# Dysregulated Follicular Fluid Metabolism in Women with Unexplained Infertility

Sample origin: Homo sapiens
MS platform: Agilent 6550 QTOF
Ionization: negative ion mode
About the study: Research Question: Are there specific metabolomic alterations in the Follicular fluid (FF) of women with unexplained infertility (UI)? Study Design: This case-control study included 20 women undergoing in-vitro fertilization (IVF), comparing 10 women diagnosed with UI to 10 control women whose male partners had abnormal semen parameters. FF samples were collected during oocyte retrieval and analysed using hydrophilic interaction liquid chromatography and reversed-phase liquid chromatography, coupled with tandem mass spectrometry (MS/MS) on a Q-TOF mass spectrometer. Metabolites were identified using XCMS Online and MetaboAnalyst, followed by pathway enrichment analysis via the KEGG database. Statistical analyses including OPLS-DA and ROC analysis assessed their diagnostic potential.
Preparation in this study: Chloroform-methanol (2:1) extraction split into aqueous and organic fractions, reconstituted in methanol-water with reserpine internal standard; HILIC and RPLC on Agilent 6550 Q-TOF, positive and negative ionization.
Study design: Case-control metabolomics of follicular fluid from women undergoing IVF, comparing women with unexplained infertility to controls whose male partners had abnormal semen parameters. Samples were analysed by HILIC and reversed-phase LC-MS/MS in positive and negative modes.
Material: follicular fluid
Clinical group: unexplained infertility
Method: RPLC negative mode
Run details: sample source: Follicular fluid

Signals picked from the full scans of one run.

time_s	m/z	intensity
784	554.301	1.5e3
787	188.998	2.4e3
789	967.031	2.5e3
789	169.009	2.0e3
790	112.985	2.2e3
790	666.046	2.1e3
790	165.837	1.3e3
794	943.029	2.8e3
794	381.232	1.4e3
794	554.574	1.3e3
797	991.032	2.3e3
799	147.005	1.5e3
806	997.032	2.4e3
806	120.991	1.4e3
809	947.030	2.7e3
810	945.026	2.6e3
810	321.210	1.3e3
815	140.918	1.3e3
818	915.028	2.8e3
818	895.025	2.8e3
818	418.073	1.8e3
820	210.842	2.1e3
820	369.126	1.4e3
823	893.027	2.8e3
823	612.530	1.3e3
823	397.157	1.2e3
827	999.033	2.3e3
829	209.002	2.8e3
832	326.027	1.5e3
833	162.019	1.6e3
833	204.825	1.5e3
837	436.659	1.3e3
843	937.029	2.7e3
843	144.991	2.2e3
843	104.995	1.6e3
843	141.890	1.4e3
844	919.027	2.7e3
844	554.574	1.4e3
846	157.863	1.5e3
846	327.181	1.4e3
